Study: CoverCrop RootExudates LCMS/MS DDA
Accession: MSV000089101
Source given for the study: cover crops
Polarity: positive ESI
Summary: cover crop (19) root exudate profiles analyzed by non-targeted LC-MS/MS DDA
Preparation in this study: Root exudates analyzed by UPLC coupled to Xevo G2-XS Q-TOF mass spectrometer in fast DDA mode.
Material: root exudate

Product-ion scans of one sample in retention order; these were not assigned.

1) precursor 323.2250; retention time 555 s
93.068 3
95.093 6
115.044 4
119.092 17
162.994 3
173.130 3
179.143 3
185.132 5
236.145 4
241.175 100
242.177 11
259.171 4
263.115 8
267.101 3
280.211 3
282.160 5
283.207 6
283.222 5

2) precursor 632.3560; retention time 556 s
158.090 55
164.935 35
316.040 40
334.216 34
392.746 76
415.124 32
424.240 49
475.375 100
490.965 34
494.340 42
513.302 41
545.808 66
550.543 41
558.276 54
591.349 41
601.420 41
602.317 46
604.240 55

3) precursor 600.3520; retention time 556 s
132.081 30
168.084 46
322.305 29
374.771 100
380.692 29
403.678 29
410.199 30
411.157 30
447.258 46
448.114 49
482.204 50
503.328 63
519.139 29
536.369 37
541.101 42
559.356 41
583.185 36
583.422 37

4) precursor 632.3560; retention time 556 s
155.098 70
169.101 91
194.116 57
271.127 77
307.063 72
346.207 57
357.143 68
359.157 68
442.261 77
442.798 98
452.293 57
498.216 64
552.337 96
569.395 66
579.367 66
601.369 98
614.288 68
614.350 100

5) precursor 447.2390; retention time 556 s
161.087 32
179.014 23
185.096 38
229.164 27
235.124 26
236.048 23
262.171 25
265.144 33
285.144 35
301.086 30
341.023 45
366.114 26
384.298 69
386.132 100
387.208 42
390.250 32
408.146 33
429.267 35

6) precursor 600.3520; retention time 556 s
89.064 77
118.998 72
271.135 69
287.195 42
321.080 43
334.175 48
335.159 42
355.150 58
357.212 88
375.866 51
409.223 62
434.213 62
454.366 100
492.184 45
513.145 75
540.202 51
561.148 57
580.053 42

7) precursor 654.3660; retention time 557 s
99.083 50
127.113 73
183.141 53
210.129 62
302.031 50
312.692 47
321.228 100
332.134 50
357.154 98
359.167 63
383.134 48
431.249 58
431.274 52
442.188 80
453.182 52
463.295 78
611.395 52
641.646 48

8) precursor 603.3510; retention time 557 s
197.148 57
208.077 47
274.196 36
321.251 54
389.215 36
406.179 42
461.435 36
462.295 33
463.242 37
473.261 33
482.108 83
509.453 37
529.133 37
543.199 70
549.391 41
563.233 43
572.259 100
585.376 40

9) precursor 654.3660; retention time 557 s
145.057 17
160.081 40
185.012 11
207.053 14
245.079 12
254.929 14
352.199 13
357.148 32
386.472 13
388.957 11
440.062 13
489.542 15
568.795 41
584.641 21
613.298 14
641.670 16
646.922 24
654.367 100

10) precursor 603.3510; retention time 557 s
112.969 49
121.106 42
135.083 38
160.082 51
177.171 63
233.193 50
287.168 41
291.212 44
292.178 64
380.675 42
449.208 100
449.227 46
459.188 41
482.086 38
543.299 60
548.340 44
564.319 45
585.404 53

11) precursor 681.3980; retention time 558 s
229.048 36
288.160 55
297.209 42
397.175 86
448.303 48
492.093 71
536.236 38
546.215 57
560.255 100
563.706 83
572.253 52
573.782 43
595.200 36
606.238 36
612.325 36
637.306 39
642.658 45
645.269 64

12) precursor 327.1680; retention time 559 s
113.053 32
123.084 56
129.076 48
132.088 40
151.075 53
223.142 51
225.169 38
241.078 100
242.086 45
253.122 48
260.246 62
269.115 34
271.125 38
271.140 65
285.101 59
286.180 47
291.169 40
297.151 62

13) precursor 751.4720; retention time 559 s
133.088 4
133.096 8
145.071 4
295.113 6
482.339 4
505.799 4
547.229 5
587.602 5
597.601 7
669.322 9
679.448 6
687.335 5
689.459 5
691.325 7
706.230 5
710.082 10
719.280 4
751.480 100

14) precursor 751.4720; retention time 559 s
162.089 4
245.079 5
294.146 9
356.153 4
357.152 4
393.198 5
399.191 5
417.215 5
421.512 5
429.120 6
439.189 4
523.295 6
621.263 4
651.809 5
674.293 4
675.915 5
691.305 4
751.483 100

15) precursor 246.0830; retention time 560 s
92.050 9
107.068 12
117.073 8
124.087 75
131.056 9
135.121 10
137.059 8
145.060 12
148.091 8
158.097 13
159.081 11
160.118 7
177.985 11
186.091 81
187.096 100
187.107 26
188.097 11
200.120 7

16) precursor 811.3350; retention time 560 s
124.040 3
246.935 4
335.121 3
355.072 4
373.120 4
399.193 3
441.199 3
533.365 3
569.169 3
621.187 5
651.276 6
700.047 11
700.634 4
764.899 3
771.242 3
781.258 4
784.436 4
811.338 100

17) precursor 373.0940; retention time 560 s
105.033 4
123.053 5
135.103 5
142.071 4
161.121 5
163.078 6
175.157 8
189.135 4
274.049 5
276.212 6
282.330 6
286.173 5
291.093 4
297.155 5
297.183 6
326.346 100
329.197 5
356.359 8

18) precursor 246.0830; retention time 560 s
89.077 15
105.032 19
115.056 15
124.086 85
124.093 79
131.088 27
145.060 24
145.078 18
149.095 18
165.022 18
172.083 46
177.061 19
186.090 100
186.098 31
187.094 52
200.115 23
217.103 16
218.084 16

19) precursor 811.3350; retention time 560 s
298.047 7
366.226 5
385.211 5
413.192 4
444.239 4
491.180 5
511.459 4
515.370 5
577.802 5
592.279 6
606.736 4
643.434 9
668.707 5
671.781 4
701.295 4
728.999 5
781.950 6
811.340 100

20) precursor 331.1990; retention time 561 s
105.074 46
111.123 42
125.977 41
141.074 34
145.036 41
157.102 37
159.122 100
173.958 42
185.989 34
198.090 36
200.049 49
207.107 56
212.111 41
229.120 39
230.115 34
249.131 42
285.221 46
298.085 36

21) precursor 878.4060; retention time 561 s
155.040 13
155.066 25
155.075 100
241.108 59
241.118 17
242.113 16
259.123 13
327.145 79
327.164 22
328.147 17
345.151 28
413.190 13
431.195 13
499.219 26
517.232 13
604.266 13
862.376 12
878.396 27

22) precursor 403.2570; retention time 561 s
108.050 56
119.081 44
120.085 49
122.104 58
149.028 41
195.063 35
205.163 46
219.138 39
220.184 46
257.118 76
259.134 35
259.184 91
261.164 42
279.165 49
321.247 49
322.217 72
344.022 38
371.202 100

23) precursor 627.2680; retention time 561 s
96.089 38
231.144 56
245.103 92
253.069 63
313.301 41
315.167 90
320.303 40
357.149 100
358.150 67
359.205 52
386.022 46
408.780 40
429.715 46
477.843 60
559.773 43
587.365 40
609.241 52
616.247 40

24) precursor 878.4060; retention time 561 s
133.084 13
155.069 100
155.080 28
241.108 67
242.115 26
327.143 35
328.161 11
345.154 40
408.314 13
413.176 11
413.205 18
431.194 31
499.227 12
505.421 11
518.220 15
719.270 13
758.356 11
878.401 12

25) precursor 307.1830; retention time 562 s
81.062 51
94.069 76
95.095 80
98.983 100
105.033 61
121.031 75
136.988 65
147.117 88
164.115 67
173.131 49
174.143 51
184.895 61
185.133 49
202.998 57
290.060 55
290.121 92
293.214 98
295.939 53

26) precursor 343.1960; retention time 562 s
81.069 33
95.086 28
105.026 41
105.037 100
113.071 15
123.049 17
132.895 18
137.139 29
149.095 17
161.061 25
161.085 18
175.153 20
189.141 20
197.098 17
201.108 24
288.144 95
302.790 19
315.221 16

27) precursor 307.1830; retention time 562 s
98.993 61
105.070 63
113.064 63
119.091 76
121.107 50
144.923 85
147.096 52
152.017 61
177.049 50
184.885 83
190.063 54
217.196 56
219.103 93
251.150 50
259.174 52
261.074 59
290.117 52
291.116 100

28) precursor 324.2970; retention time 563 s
83.090 41
85.099 51
109.105 100
114.985 47
130.078 36
140.118 37
152.161 42
162.102 40
163.114 30
176.117 32
226.148 33
239.116 63
259.104 32
266.178 38
279.115 45
283.204 37
284.103 36
309.103 40

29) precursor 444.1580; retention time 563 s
111.081 35
136.088 66
167.077 51
213.168 45
221.103 38
241.189 34
243.081 84
253.131 81
272.169 40
310.182 100
312.149 45
317.218 74
359.151 65
375.256 36
382.980 56
383.168 51
399.088 36
403.225 82

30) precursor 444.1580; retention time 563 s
116.047 58
131.084 84
163.067 58
203.097 63
219.001 56
220.140 79
231.149 56
263.226 56
264.320 91
265.145 100
273.185 95
328.981 56
347.100 56
350.056 56
369.142 56
384.167 65
390.243 91
417.301 88

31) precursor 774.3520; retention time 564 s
132.838 1
136.035 1
136.065 1
206.150 1
431.249 2
451.192 1
452.123 1
462.702 1
468.165 1
575.314 1
612.241 1
657.429 1
688.371 1
697.268 1
735.195 2
757.072 1
763.738 1
774.359 100

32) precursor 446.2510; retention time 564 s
203.144 78
231.134 100
231.144 68
245.170 19
259.137 29
263.157 24
263.168 32
277.185 68
291.169 66
302.121 52
305.178 19
305.192 29
309.201 24
310.205 37
337.197 29
337.213 37
337.227 21
405.226 23

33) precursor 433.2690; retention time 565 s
109.061 11
119.092 16
125.105 13
136.083 17
147.092 36
205.093 23
208.110 12
253.141 17
299.175 22
315.958 12
321.216 13
322.214 11
351.198 18
361.231 17
373.235 47
375.164 13
385.251 24
433.269 100

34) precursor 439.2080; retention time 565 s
117.088 6
121.105 6
133.094 27
149.132 6
151.082 8
153.022 6
185.033 7
191.143 10
237.079 11
255.142 12
280.131 7
330.071 8
357.147 100
357.165 24
377.276 8
381.210 23
410.209 24
410.227 17

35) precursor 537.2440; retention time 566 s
123.084 50
123.120 92
160.072 54
183.028 54
295.110 72
360.697 56
374.244 52
383.253 100
395.158 90
402.712 88
426.873 58
427.182 60
435.300 52
444.208 54
465.223 52
475.279 60
501.364 54
528.231 60

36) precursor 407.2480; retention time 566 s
97.052 100
119.093 69
147.003 49
167.035 46
177.128 61
219.184 45
228.161 45
237.160 83
275.107 45
281.100 62
288.251 51
320.127 48
349.268 78
349.285 53
366.133 58
376.196 72
392.162 82
407.248 99

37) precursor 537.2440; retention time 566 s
95.088 50
98.065 53
137.050 47
191.005 100
205.092 75
207.061 65
244.109 78
264.105 55
284.095 48
318.180 68
323.097 47
339.206 65
388.871 55
425.092 45
445.191 55
446.094 73
449.292 52
492.288 83

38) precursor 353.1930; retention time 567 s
117.062 33
130.063 40
131.074 31
132.995 46
145.058 74
160.073 89
160.081 38
161.052 32
161.081 38
195.101 36
215.189 41
225.162 27
227.179 27
237.186 36
254.280 31
308.110 28
313.221 100
353.196 44

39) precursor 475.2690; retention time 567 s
127.113 19
183.078 40
183.089 25
198.067 25
219.146 15
228.159 13
235.131 17
245.091 13
254.151 25
274.129 15
320.230 13
341.145 17
351.135 29
352.136 62
367.669 34
385.306 22
458.308 29
475.275 100

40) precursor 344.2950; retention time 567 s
94.082 76
106.073 39
117.056 37
190.163 37
210.132 100
215.145 44
257.099 46
262.185 80
263.194 56
268.293 39
283.066 39
287.120 39
300.060 52
301.282 96
303.246 44
304.195 46
304.263 50
326.277 41

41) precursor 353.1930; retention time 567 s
69.037 42
107.084 70
109.098 64
117.057 39
121.106 100
160.072 93
160.082 84
184.005 73
205.152 77
226.055 45
247.147 42
254.878 77
295.096 55
307.185 73
312.246 42
313.214 70
322.216 62
335.175 41

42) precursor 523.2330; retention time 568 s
129.005 65
155.042 87
161.097 57
191.131 78
224.246 100
281.142 72
322.371 54
331.266 67
333.200 54
337.174 61
360.177 54
361.200 65
385.158 59
390.183 63
397.186 57
487.171 61
492.346 65
495.227 83

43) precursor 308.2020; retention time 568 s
72.043 41
93.072 39
109.098 53
121.101 89
123.123 28
135.078 41
146.107 66
147.089 74
163.146 34
164.073 100
174.084 31
187.142 42
210.137 35
222.134 73
225.191 31
237.113 70
258.149 51
280.041 42

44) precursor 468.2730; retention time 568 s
121.104 51
123.082 44
160.082 29
175.109 29
177.168 70
192.876 41
193.089 40
281.083 40
283.186 40
293.125 35
301.135 41
307.154 62
324.168 100
331.161 30
335.304 73
357.119 29
387.218 46
428.224 29

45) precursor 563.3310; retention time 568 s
130.104 20
143.107 18
195.136 21
226.189 21
319.209 19
333.202 32
342.135 20
353.233 36
391.072 18
393.198 23
437.274 26
441.801 36
461.315 42
481.099 28
514.139 19
527.410 19
545.270 27
563.325 100

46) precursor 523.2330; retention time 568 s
157.118 36
165.164 42
180.135 36
210.085 36
254.113 61
256.130 37
307.200 36
344.196 100
357.145 37
362.105 43
364.232 57
369.185 37
423.261 42
433.229 42
447.274 48
448.234 70
465.219 37
483.175 43

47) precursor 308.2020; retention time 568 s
69.066 98
69.076 67
115.082 57
125.019 50
155.006 52
169.103 57
175.156 67
192.069 59
201.103 63
219.133 50
221.099 52
224.155 65
234.139 52
236.062 100
249.122 83
251.168 89
262.914 57
276.100 63

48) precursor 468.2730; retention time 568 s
69.074 42
127.078 29
213.181 30
228.143 37
238.142 49
253.148 34
288.098 47
310.182 51
327.161 31
329.651 28
340.679 100
359.152 31
361.201 34
364.143 37
387.154 41
393.203 32
422.275 40
427.220 63

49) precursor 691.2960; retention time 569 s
117.097 3
166.058 2
188.144 3
257.125 5
274.085 3
348.228 3
357.114 4
357.147 38
358.152 9
499.205 3
523.312 3
577.265 3
581.293 2
620.271 3
633.393 3
656.251 4
679.683 2
691.304 100

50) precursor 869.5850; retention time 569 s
227.176 9
356.866 5
401.293 4
444.861 4
537.288 4
643.388 8
703.024 5
703.057 9
706.867 4
809.641 6
813.354 7
829.389 4
838.432 4
851.660 4
852.907 4
855.933 4
856.393 4
869.588 100

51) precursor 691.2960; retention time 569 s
120.097 3
151.152 4
161.082 3
249.149 3
357.148 55
358.151 14
426.754 3
467.274 4
491.265 3
521.087 4
551.293 21
609.316 5
631.199 3
631.376 4
633.455 8
650.408 5
651.384 7
691.306 100

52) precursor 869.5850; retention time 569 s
181.138 3
199.099 3
331.105 3
374.137 3
598.223 2
604.929 3
619.320 3
632.730 4
636.290 4
678.440 2
697.034 3
743.274 3
754.000 4
757.157 2
828.982 2
847.027 4
866.884 4
869.587 100

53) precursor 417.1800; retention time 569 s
80.023 28
101.061 26
227.176 27
236.152 45
261.141 41
273.155 38
287.145 100
291.851 39
293.108 29
294.897 35
317.182 28
331.111 32
331.268 27
357.151 29
360.227 52
375.158 39
377.180 40
400.141 29

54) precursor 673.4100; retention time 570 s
141.046 6
153.044 6
213.158 14
241.144 5
287.024 7
339.184 8
339.201 16
355.178 5
380.147 5
421.083 6
443.403 7
473.174 8
568.668 6
591.351 9
633.366 6
640.472 6
643.227 6
673.420 100

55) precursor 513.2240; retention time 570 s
110.039 31
146.108 34
197.107 33
214.192 48
224.116 33
249.130 31
292.141 31
347.224 43
348.698 34
351.129 61
351.144 100
370.183 37
415.325 51
416.179 47
416.206 35
455.155 33
472.224 34
495.277 85

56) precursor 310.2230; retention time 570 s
95.087 45
96.055 62
109.102 43
117.071 47
126.989 45
133.108 45
147.118 55
155.149 55
156.071 45
160.021 49
197.027 53
228.245 100
251.094 47
253.146 57
254.192 53
275.234 47
282.130 92
292.217 53

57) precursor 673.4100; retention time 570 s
133.100 9
285.146 7
336.193 8
339.192 12
340.139 8
357.145 18
389.266 7
430.781 6
445.994 10
471.307 7
536.205 8
547.368 12
610.390 7
611.317 8
616.345 9
644.297 7
654.915 7
673.420 100

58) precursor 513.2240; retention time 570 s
190.124 45
206.161 58
211.111 45
230.155 61
245.215 63
270.132 58
276.014 64
312.181 48
325.181 77
351.128 100
351.333 82
371.157 60
372.195 52
375.267 71
435.236 47
437.284 69
464.472 58
479.236 50

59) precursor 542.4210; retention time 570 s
108.059 14
215.129 35
216.140 8
260.095 8
283.259 67
283.273 100
288.151 8
291.239 9
331.289 7
340.196 14
347.315 8
357.205 6
396.202 7
398.154 6
405.195 6
411.504 8
502.186 9
525.113 7

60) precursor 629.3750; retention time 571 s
114.097 37
130.095 41
140.077 100
166.132 46
242.122 38
253.174 58
312.144 38
315.093 46
317.200 51
334.136 42
352.227 48
374.125 38
428.259 39
432.273 39
452.194 46
509.479 39
530.194 38
571.846 46
